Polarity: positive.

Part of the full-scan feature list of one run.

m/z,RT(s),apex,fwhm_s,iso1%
385.290,1010,4.7e1,7,-
533.373,1010,4.6e1,5,-
336.297,1010,4.5e1,14,-
684.589,1011,9.9e1,4,-
506.464,1011,9.5e1,5,-
596.612,1011,9.3e1,9,-
657.555,1011,8.4e1,4,-
707.515,1011,6.9e1,12,-
504.446,1011,6.9e1,11,-
668.577,1011,5.9e1,4,-
500.421,1011,5.1e1,10,-
690.697,1011,5.1e1,4,-
349.294,1011,4.2e1,19,-
700.580,1011,1.2e2,5,-
552.557,1011,1.1e2,3,-
513.418,1011,9.1e1,4,-
610.630,1011,8.8e1,12,-
660.643,1011,7.6e1,6,-
712.636,1011,6.0e1,4,-
462.410,1011,5.8e1,6,-
102.092,1011,4.9e1,6,-
695.590,1011,4.1e1,4,-
563.502,1012,1.1e2,5,-
508.484,1012,1.0e2,20,-
509.487,1012,9.1e1,2,-
489.420,1012,9.1e1,5,-
559.483,1012,8.9e1,3,-
746.580,1012,8.0e1,13,-
558.505,1012,6.7e1,4,-
609.521,1012,6.0e1,6,-
674.663,1012,6.0e1,23,68
402.304,1012,5.3e1,4,-
195.127,1012,3.7e1,56,-
484.496,1012,3.5e1,7,-
560.505,1012,1.1e2,4,-
473.380,1012,1.1e2,8,-
545.473,1012,1.0e2,11,-
535.493,1012,1.0e2,5,-
585.495,1012,7.9e1,3,-
630.604,1012,6.9e1,10,-
377.319,1012,4.9e1,9,-
625.651,1012,4.3e1,7,-
692.711,1012,4.3e1,8,-
760.603,1012,4.0e1,5,-
556.590,1012,3.3e1,5,-
616.487,1013,1.1e2,5,-
617.496,1013,9.1e1,4,-
501.412,1013,8.2e1,11,-
450.400,1013,8.1e1,8,-
429.322,1013,7.3e1,5,-
419.342,1013,7.1e1,8,-
474.405,1013,6.5e1,3,-
421.361,1013,5.2e1,6,-
406.345,1013,4.5e1,9,-
727.615,1013,4.4e1,3,-
322.302,1013,4.2e1,7,-
425.226,1013,4.0e1,4,-
833.664,1013,3.2e1,4,-
569.482,1013,1.1e2,9,-
379.308,1013,1.1e2,8,-
505.449,1013,9.6e1,23,-
436.383,1013,8.6e1,5,-
425.386,1013,7.7e1,6,-
705.546,1013,6.9e1,9,-
382.334,1013,4.2e1,9,-
522.504,1014,1.2e2,5,-
519.468,1014,9.9e1,13,-
615.501,1014,9.7e1,3,-
465.415,1014,9.6e1,25,-
455.392,1014,9.4e1,6,-
555.464,1014,9.2e1,11,-
408.362,1014,7.7e1,10,-
567.579,1014,7.3e1,4,-
514.435,1014,7.2e1,9,-
433.356,1014,6.8e1,12,-
630.497,1014,6.4e1,6,-
403.308,1014,5.7e1,7,-
726.645,1014,5.1e1,4,-
577.383,1014,3.6e1,5,-
557.472,1014,1.1e2,5,-
510.501,1014,1.0e2,15,-
503.435,1014,8.9e1,4,-
380.332,1014,8.3e1,15,-
607.604,1014,7.9e1,7,-
394.348,1014,7.6e1,7,-
597.511,1014,7.2e1,5,-
502.420,1014,6.9e1,7,-
511.495,1014,6.7e1,5,-
448.393,1014,6.7e1,9,-
596.519,1014,6.5e1,3,-
367.320,1014,6.5e1,6,-
489.344,1014,6.3e1,4,-
291.257,1014,5.1e1,14,-
570.598,1014,4.3e1,4,-
677.676,1014,3.8e1,6,-
359.245,1014,3.7e1,5,-
732.574,1014,3.5e1,2,-
470.473,1014,3.5e1,2,-
632.610,1015,1.1e2,6,-
449.386,1015,9.9e1,14,-
851.276,1015,9.2e1,5,-
504.447,1015,9.0e1,5,-
568.589,1015,8.7e1,8,54
584.491,1015,8.5e1,4,-
439.395,1015,7.6e1,3,-
852.269,1015,7.4e1,5,64
728.609,1015,7.1e1,7,-
397.341,1015,6.4e1,14,-
457.361,1015,5.9e1,5,-
1072.328,1015,5.4e1,4,-
533.372,1015,4.8e1,5,-
568.578,1015,1.2e2,7,-
850.271,1015,1.1e2,5,-
596.621,1015,9.9e1,8,-
515.428,1015,8.5e1,4,-
273.170,1015,8.4e1,5,-
544.475,1015,7.7e1,5,-
609.620,1015,6.9e1,7,-
635.642,1015,5.4e1,5,-
653.547,1015,5.2e1,4,-
573.477,1016,1.1e2,4,-
459.357,1016,1.1e2,20,-
451.403,1016,1.0e2,22,-
513.423,1016,9.9e1,7,-
521.484,1016,9.7e1,7,-
354.293,1016,6.0e1,6,-
497.482,1016,5.8e1,9,-
486.402,1016,5.7e1,10,-
460.372,1016,5.3e1,6,-
369.320,1016,4.6e1,7,-
402.295,1016,4.6e1,4,-
690.708,1016,4.6e1,5,-
686.662,1016,4.5e1,6,-
865.285,1016,4.1e1,4,-
541.151,1016,1.1e2,4,-
698.610,1016,8.6e1,5,-
641.547,1016,7.9e1,4,-
716.570,1016,6.6e1,10,-
512.520,1016,6.5e1,8,-
368.307,1016,6.2e1,7,-
1074.334,1016,5.3e1,9,-
215.127,1016,3.6e1,10,-
551.195,1017,9.9e1,6,-
629.534,1017,7.8e1,6,-
411.370,1017,6.5e1,8,-
497.388,1017,6.4e1,6,-
525.526,1017,6.0e1,4,-
559.105,1017,5.5e1,3,-
471.373,1017,5.4e1,8,-
558.114,1017,5.2e1,4,-
1072.339,1017,5.2e1,13,-
331.217,1017,3.5e1,6,-
628.547,1017,1.1e2,6,-
622.625,1017,1.1e2,8,-
461.390,1017,8.8e1,6,-
481.448,1017,7.7e1,5,-
422.369,1017,6.7e1,5,-
552.192,1017,6.6e1,5,-
655.554,1017,6.3e1,4,-
553.452,1017,6.3e1,4,-
358.274,1017,4.2e1,8,-
706.715,1017,3.7e1,4,-
383.340,1017,3.6e1,4,-
182.194,1017,3.4e1,26,-
642.575,1018,9.3e1,4,-
464.426,1018,8.4e1,4,-
518.462,1018,7.8e1,4,-
616.476,1018,7.4e1,8,-
660.650,1018,6.8e1,4,-
367.312,1018,5.7e1,6,-
664.492,1018,5.0e1,7,-
511.507,1018,4.8e1,8,-
229.144,1018,3.2e1,7,-
535.503,1018,9.4e1,5,-
569.476,1018,9.4e1,4,-
408.367,1018,6.8e1,10,-
429.328,1018,6.6e1,4,-
713.621,1018,6.5e1,7,-
1073.335,1018,5.7e1,10,-
409.365,1018,5.2e1,4,-
717.578,1018,5.2e1,6,-
793.591,1018,4.0e1,6,-
413.282,1019,7.6e1,6,-
747.570,1019,7.0e1,6,-
354.298,1019,6.1e1,3,-
633.624,1019,5.7e1,5,-
832.636,1019,4.8e1,7,-
444.351,1019,4.7e1,9,-
688.688,1019,4.6e1,6,-
789.486,1019,1.0e2,4,-
743.458,1019,9.7e1,3,-
559.471,1019,8.5e1,4,-
546.503,1019,8.5e1,5,-
625.524,1019,6.6e1,5,-
674.498,1019,5.6e1,4,-
511.408,1019,5.0e1,5,-
704.702,1019,4.3e1,7,-
427.406,1019,3.5e1,5,-
644.522,1020,8.6e1,3,-
436.392,1020,7.7e1,3,-
381.324,1020,6.3e1,5,-
809.577,1020,4.3e1,3,-
680.701,1020,3.8e1,4,-
501.409,1020,9.0e1,5,-
434.372,1020,3.9e1,5,-
512.529,1021,6.7e1,5,-
383.335,1021,4.0e1,4,-
704.229,1021,1.1e2,4,-
650.653,1021,9.8e1,8,-
599.520,1021,9.6e1,4,-
641.548,1021,7.5e1,7,-
448.388,1021,6.0e1,4,-
689.545,1021,4.9e1,6,-
665.684,1021,4.3e1,5,-
412.394,1021,3.1e1,5,-
439.398,1022,8.5e1,6,-
716.246,1022,8.4e1,4,-
429.317,1022,8.4e1,4,-
392.306,1022,7.8e1,10,-
494.459,1022,1.1e2,16,-
615.509,1022,1.1e2,4,-
393.323,1022,1.0e2,18,-
596.513,1022,7.8e1,6,-
744.592,1022,7.1e1,5,-
577.565,1022,6.7e1,4,-
704.545,1022,6.3e1,6,-
569.587,1022,6.1e1,7,-
555.564,1022,4.8e1,4,-
611.636,1022,4.2e1,3,-
251.190,1022,3.7e1,9,-
425.380,1023,7.6e1,14,-
406.338,1023,7.6e1,4,-
655.555,1023,7.5e1,12,-
661.647,1023,6.0e1,9,-
403.314,1023,5.8e1,7,-
772.622,1023,4.5e1,5,-
1074.348,1023,3.5e1,4,-
510.397,1023,3.2e1,4,-
483.423,1023,1.2e2,7,-
338.796,1023,1.2e2,2,-
558.490,1023,1.2e2,4,-
513.424,1023,1.2e2,8,-
584.500,1023,1.1e2,7,-
613.519,1023,1.1e2,4,-
449.386,1023,1.1e2,7,-
533.482,1023,9.9e1,8,-
626.556,1023,9.5e1,10,-
437.389,1023,9.4e1,35,-
481.441,1023,9.2e1,8,-
464.420,1023,9.2e1,4,-
515.426,1023,9.0e1,4,-
355.285,1023,7.2e1,4,-
610.529,1023,6.7e1,3,-
457.363,1023,6.5e1,7,-
691.696,1023,4.5e1,8,-
195.127,1023,4.1e1,12,-
598.526,1024,1.1e2,5,-
596.612,1024,1.1e2,6,-
477.418,1024,1.1e2,48,-
662.655,1024,1.1e2,19,-
616.487,1024,1.1e2,3,-
568.483,1024,1.0e2,7,-
568.589,1024,9.3e1,6,-
579.574,1024,9.2e1,7,-
540.556,1024,9.1e1,20,-
610.632,1024,9.1e1,9,-
380.335,1024,8.7e1,4,-
747.587,1024,7.9e1,11,-
462.394,1024,6.8e1,5,-
790.616,1024,6.7e1,7,-
718.561,1024,4.9e1,4,-
505.338,1024,4.7e1,3,-
193.162,1024,3.3e1,2,-
718.719,1024,3.2e1,4,-
588.551,1024,1.2e2,17,-
379.312,1024,1.1e2,43,-
510.504,1024,1.1e2,10,-
450.400,1024,9.7e1,10,-
672.551,1024,8.8e1,5,-
501.419,1024,8.8e1,6,-
696.612,1024,8.7e1,8,-
627.533,1024,8.1e1,21,-
516.444,1024,7.4e1,3,-
471.371,1024,7.4e1,4,-
652.683,1024,6.8e1,4,-
954.645,1024,6.0e1,6,-
367.318,1024,6.0e1,10,-
625.654,1024,5.3e1,4,-
511.397,1024,5.1e1,3,-
451.401,1025,1.2e2,9,-
569.481,1025,1.1e2,6,-
545.476,1025,1.1e2,11,-
616.591,1025,1.0e2,28,-
547.498,1025,9.7e1,6,-
478.432,1025,9.4e1,23,-
526.540,1025,9.2e1,7,-
423.359,1025,9.0e1,12,-
624.637,1025,8.7e1,7,-
744.598,1025,7.9e1,20,-
644.512,1025,7.5e1,4,-
666.692,1025,6.3e1,5,-
649.652,1025,6.1e1,5,-
486.405,1025,6.0e1,5,-
409.356,1025,5.7e1,3,-
102.093,1025,5.4e1,10,-
661.495,1025,5.4e1,5,-
675.516,1025,5.2e1,7,-
336.301,1025,5.2e1,8,-
413.377,1025,4.1e1,5,-
480.441,1025,1.2e2,9,-
636.647,1025,1.2e2,32,50
476.417,1025,8.7e1,14,-
539.447,1025,8.2e1,3,-
685.594,1025,7.7e1,5,-
102.089,1025,7.6e1,7,-
596.506,1025,7.5e1,4,-
417.322,1025,7.3e1,10,-
635.634,1025,6.9e1,7,-
312.332,1025,6.8e1,3,-
422.376,1025,6.8e1,10,-
458.372,1025,5.2e1,13,-
678.513,1025,5.0e1,5,-
434.379,1025,4.9e1,6,-
369.322,1025,4.7e1,3,-
720.739,1025,3.8e1,7,-
447.366,1026,1.2e2,35,-
473.377,1026,1.2e2,21,-
613.535,1026,1.0e2,5,-
746.582,1026,9.3e1,32,-
394.350,1026,8.9e1,23,-
425.387,1026,7.7e1,4,-
421.357,1026,7.6e1,20,-
498.510,1026,6.5e1,11,-
704.707,1026,5.6e1,12,-
749.550,1026,4.2e1,7,-
755.606,1026,4.1e1,4,-
495.462,1026,1.1e2,26,-
544.470,1026,1.0e2,16,-
475.402,1026,1.0e2,22,-
558.484,1026,9.7e1,5,-
405.327,1026,8.5e1,5,-
411.361,1026,8.2e1,9,-
627.539,1026,8.0e1,11,-
383.338,1026,6.2e1,7,-
788.622,1026,5.2e1,19,-
683.541,1026,4.5e1,4,-
327.250,1026,3.5e1,4,-
384.354,1026,3.5e1,9,-
506.467,1027,1.1e2,16,-
630.597,1027,1.1e2,19,-
512.522,1027,8.6e1,9,-
497.478,1027,7.6e1,6,-
674.668,1027,7.2e1,10,-
638.542,1027,6.4e1,4,-
650.537,1027,5.9e1,4,-
431.341,1027,5.9e1,5,-
691.549,1027,4.2e1,7,-
595.510,1027,1.0e2,7,-
583.495,1027,8.9e1,3,-
394.343,1027,8.4e1,4,-
436.388,1027,8.1e1,19,-
474.392,1027,7.1e1,10,-
403.310,1027,6.2e1,7,-
354.291,1027,5.9e1,7,-
651.669,1027,5.5e1,5,-
444.352,1027,5.4e1,13,-
497.389,1027,4.8e1,4,-
729.601,1027,4.4e1,5,-
479.429,1028,1.2e2,7,-
698.617,1028,1.1e2,5,-
593.572,1028,1.0e2,5,-
467.432,1028,9.2e1,9,-
561.515,1028,8.0e1,8,-
539.531,1028,7.6e1,7,-
638.671,1028,7.4e1,10,-
672.543,1028,7.3e1,3,-
448.384,1028,6.5e1,8,-
661.517,1028,6.3e1,3,-
713.621,1028,5.5e1,5,-
679.467,1028,5.1e1,5,-
584.617,1028,3.7e1,8,-
568.586,1028,1.2e2,14,-
506.459,1028,1.1e2,5,-
523.496,1028,1.1e2,21,-
491.433,1028,1.1e2,5,-
449.388,1028,9.8e1,26,-
467.423,1028,9.2e1,5,-
641.539,1028,7.9e1,9,-
553.554,1028,7.1e1,4,-
570.605,1028,5.0e1,7,-
795.564,1028,5.0e1,4,-
182.193,1028,4.0e1,13,-
527.547,1028,3.9e1,4,-
670.595,1029,1.2e2,3,-
615.513,1029,1.2e2,2,-
415.310,1029,1.2e2,51,-
480.447,1029,1.1e2,11,-
684.604,1029,1.1e2,8,-
443.344,1029,1.1e2,31,-
712.632,1029,8.6e1,11,-
